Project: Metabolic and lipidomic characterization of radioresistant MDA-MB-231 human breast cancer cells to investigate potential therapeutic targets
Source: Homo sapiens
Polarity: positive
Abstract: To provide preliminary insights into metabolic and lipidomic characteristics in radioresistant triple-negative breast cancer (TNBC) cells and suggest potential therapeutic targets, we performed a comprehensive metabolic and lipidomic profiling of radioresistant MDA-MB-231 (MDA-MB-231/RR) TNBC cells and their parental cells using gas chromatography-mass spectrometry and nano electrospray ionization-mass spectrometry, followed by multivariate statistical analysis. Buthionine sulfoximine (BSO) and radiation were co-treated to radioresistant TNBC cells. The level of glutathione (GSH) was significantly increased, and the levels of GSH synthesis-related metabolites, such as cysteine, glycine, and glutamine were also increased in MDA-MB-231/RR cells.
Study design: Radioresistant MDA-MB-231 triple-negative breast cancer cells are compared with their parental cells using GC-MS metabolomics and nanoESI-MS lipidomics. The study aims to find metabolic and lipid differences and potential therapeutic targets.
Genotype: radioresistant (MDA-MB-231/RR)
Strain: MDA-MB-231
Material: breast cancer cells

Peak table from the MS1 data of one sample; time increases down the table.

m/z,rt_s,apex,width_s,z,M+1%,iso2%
596.8,57,2.0e4,3,-,-,-
798.8,57,3.0e4,10,-,-,-
1037.3,57,2.6e4,1,-,-,-
985.5,57,2.5e4,4,-,-,-
584.4,57,2.4e4,1,-,-,-
783.4,57,2.0e4,3,-,-,-
622.5,57,1.9e4,7,-,-,-
789.6,57,3.4e4,8,-,-,-
595.5,57,2.9e4,4,-,-,-
840.8,57,2.3e4,3,1,66,-
927.3,57,2.2e4,1,-,-,-
1041.5,57,2.1e4,13,1,82,-
752.3,57,2.1e4,2,-,-,-
683.8,57,2.0e4,2,-,-,-
579.9,57,2.0e4,4,-,-,-
677.1,57,1.9e4,2,-,-,-
533.1,57,1.9e4,6,-,-,-
746.5,57,3.1e4,5,-,-,-
579.0,57,2.9e4,5,1,60,-
687.2,57,2.4e4,4,-,-,-
625.9,57,2.3e4,6,-,-,-
896.9,57,2.2e4,2,-,-,-
758.0,57,3.2e4,2,-,-,-
814.9,57,2.7e4,5,-,-,-
608.1,57,2.6e4,6,-,-,-
607.1,57,2.5e4,4,-,-,-
746.8,57,2.4e4,2,-,-,-
776.6,57,2.4e4,3,-,-,-
647.1,57,2.1e4,2,-,-,-
843.0,57,1.9e4,3,-,-,-
808.5,58,2.9e4,6,-,-,-
532.1,58,2.9e4,7,-,-,-
733.5,58,2.7e4,5,-,-,-
790.2,58,2.6e4,4,1,59,-
625.3,58,2.5e4,4,-,-,-
642.3,58,2.0e4,1,-,-,-
704.4,58,3.1e4,2,-,-,-
772.6,58,2.3e4,2,1,68,-
827.3,58,2.0e4,2,-,-,-
848.0,58,1.9e4,1,-,-,-
811.8,58,1.9e4,6,-,-,-
769.3,58,2.3e4,6,-,-,-
792.5,58,2.2e4,6,-,-,-
835.5,58,2.0e4,2,-,-,-
1168.3,58,1.9e4,6,-,-,-
799.4,58,3.3e4,5,-,-,-
783.7,58,2.2e4,8,-,-,-
1008.5,58,2.1e4,8,-,-,-
809.7,58,1.9e4,1,-,-,-
703.2,58,2.4e4,4,-,-,-
831.1,58,2.3e4,2,-,-,-
796.9,58,2.2e4,2,-,-,-
986.7,58,2.2e4,1,-,-,-
598.5,58,2.0e4,1,-,-,-
550.9,58,1.9e4,1,-,-,-
818.0,58,3.4e4,3,-,-,-
784.6,58,3.3e4,5,-,-,-
1036.6,58,2.4e4,10,-,-,-
1071.8,58,2.1e4,2,-,-,-
724.2,58,1.9e4,2,-,-,-
1014.4,58,3.3e4,4,-,-,-
824.8,58,3.0e4,11,-,-,-
586.5,58,2.3e4,2,-,-,-
826.3,58,2.3e4,5,-,-,-
747.3,58,2.2e4,6,-,-,-
811.5,58,2.0e4,7,-,-,-
1065.8,58,2.0e4,2,-,-,-
577.2,58,2.8e4,4,-,-,-
789.9,58,2.7e4,4,-,-,-
720.0,58,2.6e4,2,-,-,-
522.9,58,2.3e4,3,-,-,-
719.4,58,2.0e4,3,-,-,-
810.7,58,1.9e4,3,-,-,-
734.5,59,2.9e4,7,-,-,-
817.7,59,2.5e4,1,-,-,-
820.8,59,2.4e4,5,-,-,-
721.3,59,2.3e4,6,-,-,-
896.6,59,2.2e4,6,-,-,-
734.1,59,2.2e4,2,-,-,-
840.1,59,2.0e4,1,-,-,-
596.2,59,2.8e4,4,-,-,-
744.4,59,2.4e4,3,-,-,-
730.5,59,2.4e4,10,-,-,-
684.1,59,2.3e4,5,-,-,-
629.0,59,2.3e4,9,-,-,-
754.6,59,2.1e4,1,-,-,-
809.5,59,2.0e4,6,-,-,-
752.5,59,3.2e4,2,-,-,-
836.5,59,1.9e4,2,-,-,-
1056.3,59,1.9e4,3,-,-,-
532.2,59,3.3e4,5,-,-,-
586.1,59,3.1e4,3,-,-,-
576.2,59,2.9e4,7,-,-,-
768.4,59,2.5e4,5,-,-,-
777.1,59,2.4e4,3,-,-,-
776.8,59,2.2e4,4,-,-,-
785.3,59,2.9e4,13,-,-,-
684.1,59,2.0e4,4,-,-,-
576.1,59,1.9e4,3,-,-,-
831.3,59,2.5e4,19,-,-,-
576.7,59,2.5e4,6,-,-,-
606.8,59,2.3e4,9,-,-,-
798.2,59,2.3e4,2,-,-,-
805.4,59,2.8e4,1,-,-,-
796.6,59,2.4e4,8,-,-,-
1168.5,59,2.2e4,2,1,70,-
838.8,59,1.9e4,3,-,-,-
758.2,59,3.4e4,5,-,-,-
1037.0,59,3.0e4,1,-,-,-
799.2,59,2.8e4,4,-,-,-
782.2,59,2.3e4,4,-,-,-
598.8,59,2.1e4,3,-,-,-
616.1,60,2.5e4,9,-,-,-
811.2,60,2.5e4,3,1,78,-
806.1,60,2.4e4,2,-,-,-
840.5,60,2.2e4,7,1,82,-
583.2,60,2.2e4,2,-,-,-
591.5,60,2.0e4,3,-,-,-
587.1,60,1.9e4,5,-,-,-
522.5,60,1.9e4,5,-,-,-
733.5,60,3.2e4,4,-,-,-
626.5,60,2.9e4,7,-,-,-
1009.3,60,2.7e4,1,-,-,-
943.3,60,1.9e4,2,-,-,-
766.3,60,1.9e4,8,-,-,-
1033.8,60,2.6e4,5,-,-,-
834.9,60,2.5e4,13,-,-,-
985.6,60,2.3e4,4,-,-,-
485.0,60,2.0e4,5,-,-,-
895.6,60,3.4e4,10,-,-,-
776.4,60,2.2e4,3,-,-,-
611.8,60,3.1e4,1,-,-,-
590.8,60,2.3e4,5,-,-,-
595.9,60,2.2e4,4,-,-,-
746.5,60,3.1e4,4,-,-,-
1033.3,60,2.3e4,3,-,-,-
810.8,60,2.1e4,3,-,-,-
805.9,60,2.0e4,2,-,-,-
687.2,60,2.0e4,5,-,-,-
615.7,60,1.9e4,7,-,-,-
1007.3,60,1.9e4,2,-,-,-
895.9,60,3.2e4,4,-,-,-
593.2,60,3.0e4,4,-,-,-
592.4,60,3.0e4,7,-,-,-
624.7,60,2.6e4,6,-,-,-
627.6,60,2.3e4,4,-,-,-
830.8,60,2.3e4,10,-,-,-
748.4,60,2.1e4,10,-,-,-
631.2,60,2.0e4,4,-,-,-
933.7,60,1.9e4,2,-,-,-
816.8,60,3.5e4,8,-,-,-
611.8,60,2.6e4,12,-,-,-
834.4,60,2.5e4,3,-,-,-
706.5,60,2.3e4,5,-,-,-
831.5,60,2.2e4,1,-,-,-
850.4,60,2.2e4,5,-,-,-
685.0,60,2.2e4,3,-,-,-
633.0,60,2.1e4,16,1,58,-
1042.6,60,2.0e4,3,-,-,-
1044.7,60,2.0e4,2,-,-,-
1056.8,61,2.2e4,2,-,-,-
606.7,61,2.0e4,3,-,-,-
783.3,61,1.9e4,5,-,-,-
832.1,61,3.3e4,2,-,-,-
805.0,61,2.9e4,5,-,-,-
843.7,61,2.5e4,2,-,-,-
597.2,61,2.5e4,2,1,56,-
1037.1,61,2.0e4,3,1,102,-
1035.5,61,2.5e4,10,1,86,-
812.5,61,2.4e4,6,-,-,-
825.8,61,2.3e4,4,1,83,-
630.9,61,2.2e4,4,-,-,-
824.0,61,2.2e4,4,-,-,-
828.7,61,2.2e4,8,-,-,-
563.1,61,2.9e4,10,1,43,-
774.5,61,2.5e4,6,-,-,-
808.3,61,2.3e4,2,-,-,-
718.1,61,1.9e4,2,-,-,-
579.2,61,2.8e4,4,-,-,-
640.9,61,2.5e4,10,-,-,-
508.7,61,2.1e4,2,-,-,-
784.3,61,2.1e4,3,-,-,-
617.0,61,2.1e4,6,-,-,-
639.2,61,2.0e4,7,-,-,-
735.5,61,2.0e4,7,-,-,-
578.3,61,3.3e4,4,-,-,-
609.8,61,3.2e4,9,-,-,-
734.6,61,3.0e4,6,1,56,-
1041.7,61,2.3e4,2,-,-,-
780.5,61,2.2e4,5,-,-,-
1036.3,61,2.1e4,2,-,-,-
612.3,61,2.5e4,10,-,-,-
896.9,61,2.4e4,5,1,55,-
821.5,61,2.3e4,14,-,-,-
750.3,61,2.5e4,5,1,54,-
625.5,61,2.4e4,2,-,-,-
829.3,61,2.3e4,2,-,-,-
633.2,61,2.0e4,1,-,-,-
987.3,61,1.9e4,2,-,-,-
730.7,61,1.9e4,1,-,-,-
822.7,62,3.2e4,4,1,69,-
832.9,62,3.1e4,6,-,-,-
703.4,62,2.9e4,1,1,68,-
719.4,62,1.9e4,7,-,-,-
625.0,62,3.2e4,5,-,-,-
894.9,62,2.7e4,3,-,-,-
584.7,62,2.5e4,1,-,-,-
1036.1,62,2.4e4,5,-,-,-
790.6,62,2.3e4,2,-,-,-
600.7,62,2.2e4,2,-,-,-
830.3,62,2.2e4,1,-,-,-
641.5,62,2.1e4,2,-,-,-
784.9,62,2.1e4,1,-,-,-
812.7,62,2.0e4,4,-,-,-
894.6,62,2.0e4,2,-,-,-
1038.4,62,1.9e4,7,-,-,-
791.2,62,1.9e4,4,-,-,-
985.4,62,2.7e4,11,-,-,-
835.9,62,2.7e4,6,-,-,-
809.1,62,2.1e4,9,-,-,-
684.1,62,2.1e4,3,-,-,-
1008.6,62,2.1e4,4,-,-,-
614.0,62,1.9e4,3,-,-,-
797.7,62,2.7e4,4,-,-,-
1014.3,62,2.6e4,3,-,-,-
686.0,62,2.3e4,8,-,-,-
641.3,62,2.0e4,3,-,-,-
798.9,62,3.1e4,20,-,-,-
823.0,62,2.7e4,13,-,-,-
814.6,62,2.4e4,7,-,-,-
812.1,62,2.3e4,1,-,-,-
721.4,62,2.1e4,6,-,-,-
826.7,62,1.9e4,2,-,-,-
578.6,62,3.6e4,9,1,56,-
641.1,62,2.9e4,4,-,-,-
789.4,62,2.9e4,3,-,-,-
718.4,62,2.8e4,12,-,-,-
832.8,62,2.7e4,10,-,-,-
707.5,62,2.6e4,5,-,-,-
1037.0,62,2.4e4,20,-,-,-
789.9,62,2.4e4,1,1,72,-
777.3,62,2.4e4,1,-,-,-
590.8,62,2.2e4,11,-,-,-
709.9,62,2.0e4,1,-,-,-
630.3,62,1.9e4,1,-,-,-
824.6,62,3.0e4,6,-,-,-
704.5,62,2.6e4,5,-,-,-
593.3,62,2.6e4,3,-,-,-
579.6,62,2.5e4,13,-,-,-
776.1,62,2.3e4,6,-,-,-
742.5,62,2.0e4,5,-,-,-
851.1,62,2.0e4,2,-,-,-
609.3,62,3.3e4,2,-,-,-
586.1,62,3.2e4,9,-,-,-
615.2,62,2.7e4,7,-,-,-
646.8,62,2.5e4,9,-,-,-
766.4,62,2.2e4,8,-,-,-
1040.3,62,2.0e4,10,1,93,-
504.6,62,1.9e4,1,-,-,-
773.3,62,1.9e4,3,-,-,-
732.1,63,3.2e4,2,-,-,-
733.6,63,3.1e4,6,-,-,-
815.4,63,3.0e4,5,-,-,-
706.5,63,2.2e4,1,-,-,-
622.9,63,2.2e4,12,-,-,-
748.3,63,2.1e4,1,-,-,-
775.5,63,2.0e4,2,-,-,-
792.3,63,1.9e4,1,-,-,-
532.2,63,2.7e4,4,-,-,-
608.3,63,2.6e4,4,-,-,-
806.1,63,2.4e4,3,-,-,-
794.3,63,2.1e4,8,-,-,-
631.4,63,2.0e4,3,-,-,-
985.9,63,2.1e4,5,-,-,-
1168.2,63,2.1e4,6,-,-,-
1032.9,63,2.0e4,4,-,-,-
484.9,63,1.9e4,3,-,-,-
796.8,63,3.6e4,8,-,-,-
616.9,63,2.5e4,4,-,-,-
810.1,63,2.5e4,10,-,-,-
704.6,63,2.4e4,8,-,-,-
1167.9,63,1.9e4,1,1,81,-
810.5,63,3.4e4,3,-,-,-
782.5,63,3.2e4,3,-,-,-
759.4,63,2.7e4,12,-,-,-
830.8,63,2.2e4,2,-,-,-
1016.2,63,2.0e4,2,-,-,-
580.7,63,1.9e4,4,-,-,-
615.0,63,3.0e4,6,-,-,-
587.1,63,2.4e4,5,-,-,-
794.5,63,2.3e4,12,1,76,-
986.3,63,2.1e4,7,-,-,-
687.1,63,2.1e4,6,-,-,-
688.0,63,2.0e4,3,-,-,-
762.4,63,3.3e4,4,-,-,-
623.0,63,2.8e4,16,-,-,-
605.4,63,2.2e4,1,-,-,-
797.8,63,2.2e4,3,-,-,-
754.4,63,1.9e4,7,-,-,-
593.8,63,2.9e4,7,-,-,-
806.5,63,2.2e4,7,-,-,-
808.6,64,3.0e4,9,1,77,-
896.6,64,2.9e4,5,-,-,-
833.2,64,2.9e4,7,-,-,-
840.5,64,2.3e4,5,-,-,-
685.9,64,2.1e4,10,-,-,-
730.4,64,2.0e4,5,-,-,-
748.6,64,2.0e4,4,-,-,-
532.2,64,3.0e4,4,-,-,-
586.4,64,2.8e4,4,-,-,-
747.5,64,2.5e4,4,-,-,-
780.2,64,2.1e4,4,1,59,-
1041.8,64,2.1e4,6,-,-,-
582.9,64,2.0e4,2,-,-,-
792.3,64,2.0e4,9,-,-,-
625.8,64,1.9e4,2,-,-,-
918.9,64,1.9e4,1,-,-,-
986.8,64,1.9e4,2,-,-,-
1014.3,64,2.9e4,6,-,-,-
1035.9,64,2.8e4,5,-,-,-
614.3,64,2.7e4,3,-,-,-
508.6,64,2.4e4,3,-,-,-
1008.8,64,2.3e4,2,-,-,-
806.4,64,2.3e4,5,-,-,-
591.2,64,2.2e4,3,-,-,-
508.5,64,2.1e4,2,-,-,-
1057.6,64,1.9e4,2,-,-,-
606.5,64,1.9e4,2,-,-,-
721.3,64,3.5e4,1,1,39,-
834.2,64,3.3e4,2,-,-,-
720.1,64,2.7e4,2,-,-,-
537.1,64,2.3e4,8,-,-,-
630.6,64,2.1e4,9,-,-,-
811.7,64,2.0e4,3,-,-,-
641.8,64,2.0e4,11,-,-,-
897.5,64,1.9e4,2,-,-,-
746.4,64,3.2e4,3,-,-,-
609.7,64,3.2e4,13,-,-,-
629.0,64,2.4e4,6,-,-,-
706.5,64,2.3e4,8,-,-,-
1034.2,64,2.2e4,15,-,-,-
827.5,64,2.1e4,7,-,-,-
836.6,64,2.0e4,4,1,83,-
785.8,64,3.5e4,4,-,-,-
782.7,64,3.3e4,2,1,68,-
985.1,64,3.1e4,3,-,-,-
823.9,64,2.9e4,2,-,-,-
808.7,64,2.8e4,1,-,-,-
824.4,64,2.8e4,5,-,-,-
703.5,64,2.7e4,7,-,-,-
775.3,64,2.5e4,16,-,-,-
625.1,64,2.4e4,2,-,-,-
663.3,64,2.3e4,2,-,-,-
684.0,64,2.1e4,7,-,-,-
759.8,64,2.1e4,1,-,-,-
796.0,64,2.0e4,1,-,-,-
593.0,64,3.1e4,3,-,-,-
815.3,64,2.9e4,20,-,-,-
814.7,64,2.8e4,4,-,-,-
791.5,64,2.0e4,2,-,-,-
902.6,64,2.0e4,1,-,-,-
830.5,64,1.9e4,2,-,-,-
759.6,64,3.5e4,8,-,-,-
704.5,64,3.0e4,12,1,69,-
607.3,64,2.7e4,11,-,-,-
615.1,64,2.5e4,1,-,-,-
626.7,64,2.4e4,6,-,-,-
655.6,64,2.1e4,1,-,-,-
1056.3,64,2.0e4,5,1,85,-
839.8,64,1.9e4,3,-,-,-
612.6,64,2.3e4,7,-,-,-
607.4,64,2.3e4,8,-,-,-
627.1,65,3.1e4,4,-,-,-
1014.1,65,3.0e4,6,-,-,-
896.1,65,2.9e4,10,-,-,-
759.5,65,2.7e4,8,-,-,-
684.1,65,2.6e4,8,-,-,-
783.9,65,2.1e4,2,-,-,-
613.3,65,2.7e4,5,-,-,-
797.5,65,2.5e4,14,-,-,-
776.7,65,2.2e4,2,-,-,-
772.6,65,2.1e4,4,-,-,-
1072.0,65,2.1e4,7,-,-,-
811.3,65,2.1e4,4,-,-,-
624.0,65,2.0e4,2,-,-,-
768.8,65,1.9e4,1,-,-,-
642.1,65,2.0e4,7,-,-,-
640.0,65,1.9e4,7,-,-,-
797.3,65,2.3e4,8,-,-,-
685.0,65,2.3e4,6,-,-,-
806.3,65,2.2e4,9,-,-,-
824.8,65,2.2e4,1,-,-,-
537.3,65,2.0e4,2,-,-,-
624.6,65,2.8e4,6,-,-,-
985.9,65,2.2e4,10,-,-,-
778.4,65,2.2e4,9,-,-,-
821.4,65,2.1e4,3,-,-,-
1069.6,65,2.0e4,2,-,-,-
1033.5,65,1.9e4,4,-,-,-
1041.3,65,1.9e4,5,-,-,-
